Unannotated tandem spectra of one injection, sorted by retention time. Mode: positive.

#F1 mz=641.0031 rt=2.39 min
326.2047[114]; 602.0203[999]; 603.0192[111]; 622.0251[150]; 638.9700[111]

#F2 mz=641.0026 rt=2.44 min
325.1997[152]; 327.2229[242]; 366.8709[189]; 458.9833[168]; 550.7209[154]; 602.0224[999]; 622.0171[221]

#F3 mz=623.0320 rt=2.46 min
289.9303[51]; 331.9442[85]; 351.9512[66]; 393.9634[186]; 413.9709[112]; 415.9663[94]; 455.9828[149]; 457.9768[43]; 475.9899[163]; 477.9860[304]; 540.0042[774]; 541.0056[83]; 558.0139[262]; 623.0326[999]

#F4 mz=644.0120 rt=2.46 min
327.2166[55]; 582.0219[65]; 602.0212[270]; 620.0117[48]; 644.0099[999]

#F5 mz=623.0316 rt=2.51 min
289.9314[55]; 331.9441[80]; 351.9519[64]; 393.9641[152]; 413.9709[94]; 415.9655[96]; 455.9829[131]; 457.9778[48]; 475.9900[165]; 477.9859[275]; 540.0036[771]; 541.0070[85]; 558.0148[266]; 623.0318[999]

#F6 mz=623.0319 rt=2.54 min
289.9316[54]; 331.9434[98]; 351.9507[72]; 393.9634[190]; 413.9712[128]; 415.9659[109]; 455.9820[145]; 457.9797[51]; 475.9894[159]; 477.9850[299]; 540.0038[819]; 541.0065[98]; 558.0153[264]; 623.0316[999]

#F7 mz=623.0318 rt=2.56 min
289.9325[55]; 331.9429[98]; 351.9503[62]; 393.9633[204]; 413.9700[125]; 415.9664[113]; 455.9832[150]; 457.9810[52]; 475.9901[166]; 477.9853[337]; 540.0032[861]; 541.0059[97]; 558.0148[276]; 623.0317[999]

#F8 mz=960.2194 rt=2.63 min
158.9446[101]; 339.1836[416]; 340.1871[71]; 341.1994[410]; 343.2123[37]; 357.1936[121]; 358.1958[36]; 551.4642[34]; 622.0285[46]; 644.0152[999]; 645.0226[64]; 646.0168[37]; 778.7015[40]; 828.6600[33]

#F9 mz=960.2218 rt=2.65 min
158.9480[50]; 337.1682[40]; 339.1836[602]; 340.1876[170]; 341.1988[458]; 342.1993[68]; 357.1957[119]; 358.2001[54]; 622.0182[42]; 644.0106[999]; 645.0164[153]; 731.7991[39]

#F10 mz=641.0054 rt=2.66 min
304.9020[230]; 327.1804[233]; 327.2217[288]; 366.8754[291]; 370.8304[262]; 518.0034[213]; 540.0071[378]; 602.0228[999]; 603.0058[404]; 603.0276[488]; 641.0114[359]

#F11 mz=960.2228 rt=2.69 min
226.9319[40]; 339.1836[833]; 340.1865[232]; 341.1985[299]; 343.2192[61]; 357.1913[104]; 575.6599[42]; 644.0121[999]; 645.0110[122]; 646.0136[65]; 679.9085[42]

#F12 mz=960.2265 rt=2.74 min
158.9427[53]; 337.1685[49]; 339.1825[438]; 340.1874[55]; 341.1984[267]; 342.2058[75]; 343.2056[32]; 357.1974[81]; 644.0118[999]; 645.0081[197]

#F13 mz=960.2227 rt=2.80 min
158.9426[54]; 339.1835[693]; 340.1855[152]; 341.2010[395]; 342.2071[89]; 343.2136[76]; 357.1954[132]; 358.1981[54]; 622.0261[68]; 644.0117[999]; 645.0127[61]; 889.5248[43]

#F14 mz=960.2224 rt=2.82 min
158.9417[46]; 339.1836[503]; 340.1826[103]; 341.1989[301]; 342.2021[62]; 343.2162[38]; 357.1927[90]; 466.8391[34]; 638.7875[35]; 644.0112[999]; 645.0090[111]

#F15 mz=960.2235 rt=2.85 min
339.1836[621]; 340.1888[188]; 341.2013[344]; 342.1965[43]; 343.2168[41]; 357.1954[50]; 358.2006[98]; 622.0383[76]; 644.0135[999]; 645.0135[152]; 646.0166[54]

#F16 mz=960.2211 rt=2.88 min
158.9449[55]; 339.1825[794]; 340.1895[124]; 341.1986[518]; 342.2039[95]; 343.2101[53]; 357.1916[121]; 358.1991[91]; 644.0103[999]; 645.0250[192]

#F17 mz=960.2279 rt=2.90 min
339.1851[743]; 341.2003[306]; 342.2039[93]; 343.2188[38]; 357.1955[105]; 358.1974[51]; 622.0442[36]; 644.0112[999]; 645.0114[178]

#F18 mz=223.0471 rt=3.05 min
151.0032[74]; 158.9466[79]; 162.9091[60]; 169.0126[137]; 176.9594[59]; 190.9815[504]; 191.9827[73]; 192.9796[71]; 196.9530[62]; 198.9365[66]; 207.0152[518]; 208.0172[68]; 208.9939[999]; 209.9981[134]

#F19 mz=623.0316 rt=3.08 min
289.9316[58]; 331.9425[89]; 351.9512[69]; 393.9634[166]; 413.9703[128]; 415.9653[121]; 455.9838[178]; 457.9806[58]; 475.9893[186]; 477.9857[300]; 540.0038[855]; 541.0088[92]; 558.0148[269]; 623.0319[999]

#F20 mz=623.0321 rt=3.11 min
289.9312[62]; 331.9427[95]; 351.9508[76]; 393.9636[180]; 413.9708[114]; 415.9652[123]; 455.9833[159]; 457.9774[46]; 475.9899[160]; 477.9849[325]; 540.0033[862]; 541.0053[89]; 558.0150[302]; 623.0316[999]

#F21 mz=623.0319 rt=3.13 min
289.9304[58]; 331.9439[94]; 351.9513[65]; 393.9629[178]; 413.9723[109]; 415.9666[120]; 455.9825[151]; 457.9785[49]; 475.9894[180]; 477.9863[310]; 540.0044[819]; 541.0056[94]; 558.0151[274]; 623.0315[999]

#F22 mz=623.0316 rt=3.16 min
289.9313[46]; 331.9438[99]; 351.9505[61]; 393.9628[184]; 413.9700[129]; 415.9661[111]; 455.9830[160]; 457.9801[50]; 475.9895[191]; 477.9850[308]; 540.0032[844]; 541.0056[82]; 558.0156[286]; 623.0316[999]

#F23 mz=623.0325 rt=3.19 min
289.9313[57]; 331.9441[89]; 351.9499[70]; 393.9636[192]; 413.9699[113]; 415.9657[116]; 455.9834[159]; 457.9789[60]; 475.9891[189]; 477.9859[327]; 540.0047[845]; 541.0069[89]; 558.0145[269]; 623.0320[999]

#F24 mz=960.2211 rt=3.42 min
158.9416[63]; 339.1832[490]; 340.1821[54]; 341.2003[218]; 342.2002[82]; 357.1961[92]; 359.1741[51]; 644.0107[999]; 645.0092[165]; 646.0142[36]; 774.8295[37]

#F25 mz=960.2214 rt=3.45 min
339.1844[604]; 340.1918[118]; 341.2010[259]; 342.2026[57]; 357.1936[197]; 621.5571[54]; 622.0288[73]; 644.0113[999]; 645.0096[155]

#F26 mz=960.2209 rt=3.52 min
158.9418[52]; 339.1826[701]; 340.1861[182]; 341.1993[313]; 343.2151[57]; 348.9024[53]; 357.1972[78]; 644.0099[999]; 645.0092[194]; 818.8370[47]

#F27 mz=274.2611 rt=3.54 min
84.9309[70]; 88.0463[157]; 99.9605[30]; 102.0619[54]; 106.0598[58]; 140.8921[27]; 170.9357[25]; 194.9162[26]; 212.2222[35]; 229.9786[31]; 230.2290[26]; 256.2496[189]; 257.2497[72]; 274.2604[999]

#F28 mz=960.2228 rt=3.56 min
299.0502[48]; 339.1823[556]; 340.1875[176]; 341.1956[180]; 343.2153[46]; 357.1943[197]; 644.0130[999]; 645.0117[150]

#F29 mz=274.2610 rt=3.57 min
84.9294[47]; 88.0472[120]; 99.9589[28]; 100.0504[19]; 102.0640[51]; 102.9406[32]; 106.0592[56]; 112.8966[20]; 117.9716[22]; 158.9065[69]; 188.9518[31]; 224.9255[19]; 256.2491[228]; 274.2611[999]

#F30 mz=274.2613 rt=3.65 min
70.0323[49]; 88.0463[77]; 99.9597[110]; 102.0643[61]; 106.0579[121]; 130.9780[70]; 152.9277[41]; 170.9373[39]; 176.9173[42]; 186.9052[36]; 210.9295[43]; 230.2327[44]; 256.2472[291]; 274.2611[999]

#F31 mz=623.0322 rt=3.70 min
289.9323[68]; 331.9441[99]; 351.9506[88]; 393.9632[196]; 413.9711[111]; 415.9666[105]; 455.9825[151]; 457.9779[61]; 475.9902[179]; 477.9858[344]; 540.0040[914]; 541.0062[91]; 558.0153[284]; 623.0317[999]

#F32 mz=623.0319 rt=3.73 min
289.9295[62]; 331.9436[99]; 351.9505[67]; 393.9631[182]; 413.9710[110]; 415.9664[93]; 455.9819[147]; 457.9785[45]; 475.9890[188]; 477.9851[298]; 540.0038[785]; 541.0054[88]; 558.0157[266]; 623.0316[999]

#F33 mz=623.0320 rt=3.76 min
331.9433[84]; 351.9506[71]; 393.9624[151]; 413.9702[95]; 415.9656[114]; 455.9814[142]; 457.9776[43]; 475.9877[177]; 477.9850[288]; 478.9862[44]; 540.0039[767]; 541.0067[79]; 558.0151[259]; 623.0316[999]

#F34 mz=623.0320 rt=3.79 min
289.9315[72]; 331.9446[108]; 351.9505[83]; 393.9633[206]; 413.9700[132]; 415.9657[131]; 455.9821[177]; 457.9784[57]; 475.9892[195]; 477.9852[333]; 540.0046[925]; 541.0064[92]; 558.0154[285]; 623.0323[999]

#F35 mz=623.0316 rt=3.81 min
289.9302[68]; 331.9441[104]; 351.9516[81]; 373.9573[46]; 393.9631[186]; 413.9710[111]; 415.9658[124]; 455.9821[168]; 475.9896[192]; 477.9850[334]; 540.0042[864]; 541.0050[104]; 558.0150[274]; 623.0317[999]

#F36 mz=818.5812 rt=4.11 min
86.0673[44]; 114.0649[226]; 142.0628[999]; 143.0710[45]; 196.1153[269]; 227.1576[213]; 255.1572[329]; 340.2499[485]; 341.2538[77]; 453.3385[808]; 454.3370[201]; 566.4257[798]; 567.4299[316]; 568.4412[43]

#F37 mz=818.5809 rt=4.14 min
114.0651[185]; 142.0632[999]; 143.0663[128]; 196.1142[254]; 227.1584[294]; 228.1600[80]; 255.1553[483]; 256.1579[117]; 340.2491[540]; 341.2538[224]; 453.3411[701]; 454.3466[310]; 566.4274[929]; 567.4318[349]

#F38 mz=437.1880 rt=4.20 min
278.9492[38]; 284.8717[38]; 303.1089[99]; 310.8785[56]; 370.1653[34]; 437.1887[999]

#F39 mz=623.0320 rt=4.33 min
289.9315[49]; 331.9436[88]; 351.9519[68]; 393.9628[180]; 413.9682[110]; 415.9656[122]; 455.9820[150]; 457.9789[51]; 475.9897[196]; 477.9852[338]; 540.0046[816]; 541.0064[93]; 558.0159[269]; 623.0320[999]

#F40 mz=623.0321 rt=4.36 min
289.9312[50]; 331.9455[93]; 351.9513[66]; 393.9628[177]; 413.9712[117]; 415.9664[114]; 455.9836[154]; 457.9778[50]; 475.9897[173]; 477.9860[322]; 540.0043[816]; 541.0068[93]; 558.0151[243]; 623.0317[999]

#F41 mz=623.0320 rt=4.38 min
289.9315[55]; 331.9439[97]; 351.9516[73]; 353.9466[38]; 393.9644[194]; 413.9690[116]; 415.9652[116]; 455.9833[165]; 475.9903[179]; 477.9858[325]; 540.0038[880]; 541.0065[88]; 558.0157[258]; 623.0317[999]

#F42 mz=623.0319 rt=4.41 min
289.9302[52]; 331.9442[107]; 351.9524[70]; 393.9637[179]; 413.9710[110]; 415.9664[114]; 455.9822[173]; 457.9801[56]; 475.9891[216]; 477.9851[341]; 540.0045[812]; 541.0063[103]; 558.0146[271]; 623.0323[999]

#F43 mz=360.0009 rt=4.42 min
148.9977[868]; 160.9002[803]; 206.9119[760]; 257.1224[781]; 262.9305[749]; 338.9012[999]; 341.1475[738]; 341.1948[749]

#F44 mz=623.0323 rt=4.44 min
289.9315[57]; 331.9445[106]; 351.9487[76]; 393.9637[212]; 413.9709[137]; 415.9649[116]; 455.9829[165]; 457.9782[63]; 475.9899[174]; 477.9848[326]; 540.0040[843]; 541.0065[101]; 558.0155[283]; 623.0316[999]

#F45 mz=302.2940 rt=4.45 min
88.0464[76]; 102.0645[100]; 106.0608[128]; 107.0584[52]; 119.0578[71]; 131.0608[119]; 155.0607[53]; 159.0940[77]; 164.9616[78]; 245.9464[55]; 258.2690[50]; 284.2826[193]; 285.2846[56]; 302.2938[999]

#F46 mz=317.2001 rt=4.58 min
105.0434[128]; 107.0574[130]; 119.0594[198]; 131.0610[124]; 133.0761[281]; 145.0806[136]; 161.0742[98]; 169.0793[138]; 173.1126[103]; 207.0152[270]; 223.0465[218]; 225.0262[999]; 226.0253[107]; 227.0231[170]

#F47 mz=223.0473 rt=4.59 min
73.0152[107]; 98.9472[102]; 132.9886[115]; 151.0003[135]; 169.0128[210]; 176.9637[110]; 190.9830[598]; 191.9794[174]; 196.9566[152]; 198.9721[121]; 207.0143[999]; 208.0172[152]; 208.9950[825]; 209.9962[134]

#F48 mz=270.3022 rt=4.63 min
85.0705[13]; 102.1005[27]; 131.0608[9]; 148.9886[13]; 172.9893[9]; 178.9132[14]; 184.1855[25]; 186.2022[292]; 187.2038[34]; 188.8995[17]; 209.0525[9]; 218.8568[9]; 226.2397[10]; 270.3025[999]

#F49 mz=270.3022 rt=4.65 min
84.9301[11]; 102.1013[19]; 115.9766[8]; 184.1862[25]; 186.2029[297]; 187.2056[24]; 224.9232[7]; 270.3020[999]

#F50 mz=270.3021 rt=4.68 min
84.9321[9]; 102.0995[27]; 130.9764[8]; 132.9020[6]; 172.0067[7]; 178.9104[7]; 184.1870[44]; 186.2023[312]; 187.2047[43]; 188.8986[13]; 266.8947[6]; 270.3015[999]

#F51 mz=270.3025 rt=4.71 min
84.9316[13]; 98.9579[13]; 102.1003[44]; 114.8897[16]; 130.9780[21]; 132.9461[16]; 154.9146[14]; 184.1843[24]; 186.2021[300]; 187.2067[42]; 188.9000[13]; 206.9084[13]; 224.9236[24]; 270.3023[999]

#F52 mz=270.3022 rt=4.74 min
84.9292[27]; 97.9636[25]; 114.8919[26]; 114.9982[19]; 135.9812[16]; 155.0617[24]; 160.9023[39]; 184.1884[37]; 186.2029[410]; 187.2099[23]; 260.9112[16]; 270.3026[999]

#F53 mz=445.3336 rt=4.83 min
162.9017[64]; 168.9147[58]; 223.0513[71]; 234.9462[61]; 274.9091[53]; 357.1646[53]; 445.3353[999]

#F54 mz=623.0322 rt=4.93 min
289.9309[58]; 331.9431[86]; 351.9507[65]; 393.9630[181]; 413.9698[131]; 415.9664[124]; 455.9826[165]; 457.9796[50]; 475.9898[200]; 477.9857[299]; 540.0039[843]; 541.0078[112]; 558.0154[277]; 623.0322[999]

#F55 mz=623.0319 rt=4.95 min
289.9306[60]; 331.9425[88]; 351.9516[60]; 393.9639[201]; 413.9702[134]; 415.9659[123]; 455.9828[149]; 457.9781[55]; 475.9893[212]; 477.9854[323]; 540.0040[879]; 541.0060[93]; 558.0158[273]; 623.0325[999]

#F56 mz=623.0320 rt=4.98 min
289.9315[40]; 331.9443[98]; 351.9514[66]; 393.9632[166]; 413.9699[119]; 415.9659[114]; 455.9818[163]; 457.9786[44]; 475.9895[185]; 477.9855[300]; 540.0040[795]; 541.0072[106]; 558.0150[266]; 623.0319[999]

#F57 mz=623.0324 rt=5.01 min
289.9301[68]; 331.9443[102]; 351.9514[64]; 353.9477[51]; 393.9629[181]; 413.9702[121]; 415.9656[114]; 455.9825[181]; 475.9903[164]; 477.9857[332]; 540.0042[853]; 541.0072[103]; 558.0164[286]; 623.0314[999]

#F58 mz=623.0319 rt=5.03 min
289.9322[61]; 331.9442[91]; 351.9521[62]; 393.9637[187]; 413.9699[117]; 415.9665[119]; 455.9826[163]; 457.9788[51]; 475.9909[192]; 477.9852[321]; 540.0042[827]; 541.0067[99]; 558.0145[286]; 623.0316[999]

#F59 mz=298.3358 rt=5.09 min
84.9287[74]; 133.0806[61]; 161.0731[69]; 186.2007[487]; 187.2061[190]; 199.0894[54]; 200.8990[58]; 201.1053[78]; 207.9203[61]; 214.9016[58]; 214.9350[54]; 253.1792[71]; 254.2717[106]; 298.3346[999]

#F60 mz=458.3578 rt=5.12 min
95.0542[31]; 123.0585[21]; 123.0956[24]; 136.8979[27]; 147.0953[29]; 173.0752[21]; 363.2883[22]; 364.2993[25]; 380.3183[29]; 381.3105[34]; 382.3087[21]; 440.3432[32]; 441.3539[43]; 458.3584[999]

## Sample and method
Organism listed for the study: Rivulariaceae
Instrument: maXis
Study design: Extracts and solid-phase extraction (SPE) fractions of cyanobacteria (Rivulariaceae) were analysed by LC-MS/MS for molecular networking. The runs include crude extracts, SPE fractions, methanol blanks and QC samples; no treatment comparison is designed.
This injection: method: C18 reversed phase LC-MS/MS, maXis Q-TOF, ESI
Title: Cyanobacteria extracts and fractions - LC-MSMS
